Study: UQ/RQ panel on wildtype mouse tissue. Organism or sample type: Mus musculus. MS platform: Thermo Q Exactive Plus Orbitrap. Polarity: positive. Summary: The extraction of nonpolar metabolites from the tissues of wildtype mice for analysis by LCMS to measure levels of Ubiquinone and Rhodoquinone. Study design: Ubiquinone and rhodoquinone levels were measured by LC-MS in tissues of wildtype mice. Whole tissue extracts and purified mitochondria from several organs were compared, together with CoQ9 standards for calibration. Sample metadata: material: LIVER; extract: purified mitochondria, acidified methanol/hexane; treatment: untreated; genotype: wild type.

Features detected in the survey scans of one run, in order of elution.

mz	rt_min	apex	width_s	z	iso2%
731.539	1.24	2.4e4	2	-	-
839.530	1.24	2.4e4	4	-	-
654.552	1.24	3.0e4	71	-	-
908.529	1.24	1.9e4	2	-	-
879.572	1.24	1.8e4	2	-	-
912.565	1.24	3.1e4	12	-	-
768.930	1.24	2.9e4	29	-	-
848.634	1.24	2.6e4	2	-	-
709.519	1.24	2.1e4	2	-	-
722.510	1.25	1.8e4	7	-	-
891.590	1.25	1.7e4	2	-	-
614.482	1.26	5.3e4	6	-	-
839.543	1.26	2.4e4	1	-	-
944.489	1.26	1.8e4	8	-	-
900.748	1.26	2.1e4	29	-	-
821.585	1.26	2.0e4	15	-	-
834.243	1.26	1.7e4	44	-	-
763.470	1.27	1.8e4	1	-	-
787.613	1.27	2.2e4	5	-	-
832.245	1.28	2.0e4	6	-	-
856.528	1.28	5.3e4	42	-	-
768.179	1.28	3.3e4	77	-	-
863.582	1.28	2.3e4	2	-	-
913.575	1.28	1.8e4	5	-	-
842.507	1.28	2.3e4	2	-	-
774.583	1.28	2.3e4	10	-	-
881.512	1.29	1.7e4	2	-	-
787.603	1.29	1.8e4	1	-	-
870.489	1.29	2.1e4	17	-	-
957.539	1.29	2.1e4	1	-	-
879.575	1.29	1.7e4	6	-	-
788.619	1.30	2.6e4	3	-	-
860.523	1.30	2.5e4	1	-	-
957.529	1.31	2.5e4	15	-	-
891.592	1.31	1.7e4	3	-	-
886.554	1.32	3.9e4	4	-	-
788.639	1.32	3.0e4	2	-	-
860.520	1.32	2.7e4	10	-	-
883.529	1.32	2.2e4	8	-	-
787.620	1.32	2.1e4	3	-	-
842.508	1.32	2.3e4	4	-	-
932.533	1.32	2.0e4	2	-	-
738.527	1.32	1.8e4	1	-	-
848.500	1.32	1.7e4	5	-	-
866.475	1.32	1.7e4	7	-	-
863.560	1.33	1.9e4	3	-	-
855.560	1.33	2.1e4	2	-	-
908.519	1.33	1.7e4	2	-	-
874.495	1.33	2.8e4	2	-	-
861.548	1.33	2.7e4	13	-	-
932.520	1.33	1.9e4	1	-	-
913.576	1.34	1.8e4	2	-	-
927.519	1.34	2.2e4	7	-	-
884.533	1.34	4.4e4	69	-	-
874.486	1.35	2.8e4	4	-	-
862.540	1.35	1.9e4	7	-	-
788.618	1.35	3.6e4	3	-	-
933.535	1.36	2.0e4	3	-	-
759.219	1.36	2.2e4	34	-	-
787.611	1.37	2.5e4	5	-	-
768.789	1.37	4.6e4	2	-	-
774.593	1.38	2.3e4	2	-	-
788.638	1.38	3.6e4	3	-	-
842.492	1.38	2.0e4	1	-	-
769.331	1.39	3.7e4	2	-	-
721.550	1.39	2.2e4	17	-	-
757.560	1.39	3.0e4	43	-	-
788.620	1.39	2.6e4	2	-	-
855.569	1.39	2.4e4	7	-	-
877.566	1.40	2.6e4	9	-	-
931.520	1.40	3.8e4	21	-	-
870.471	1.40	2.6e4	2	-	-
863.565	1.41	1.9e4	4	-	-
842.508	1.41	2.2e4	7	-	-
839.537	1.41	2.7e4	20	-	-
774.587	1.42	2.3e4	3	-	-
738.534	1.42	2.0e4	3	-	-
748.571	1.42	1.9e4	1	-	-
886.557	1.43	3.4e4	33	-	-
788.639	1.43	3.2e4	1	-	-
877.552	1.43	2.2e4	2	-	-
700.532	1.43	1.7e4	5	-	-
932.534	1.44	1.9e4	8	-	-
722.511	1.44	1.8e4	1	-	-
769.332	1.44	3.6e4	1	-	-
891.593	1.45	1.9e4	11	-	-
731.536	1.45	1.8e4	2	-	-
748.574	1.46	1.9e4	1	-	-
774.581	1.46	1.8e4	2	-	-
839.544	1.46	2.4e4	2	-	-
862.647	1.46	1.8e4	1	-	-
727.548	1.46	1.7e4	11	-	-
623.498	1.47	3.5e4	3	-	-
874.507	1.47	2.5e4	1	-	-
788.514	1.47	2.5e4	9	-	-
821.600	1.47	2.4e4	2	-	-
769.332	1.49	4.0e4	5	-	-
863.568	1.49	1.8e4	3	-	-
738.526	1.50	2.0e4	8	-	-
933.537	1.50	1.7e4	6	-	-
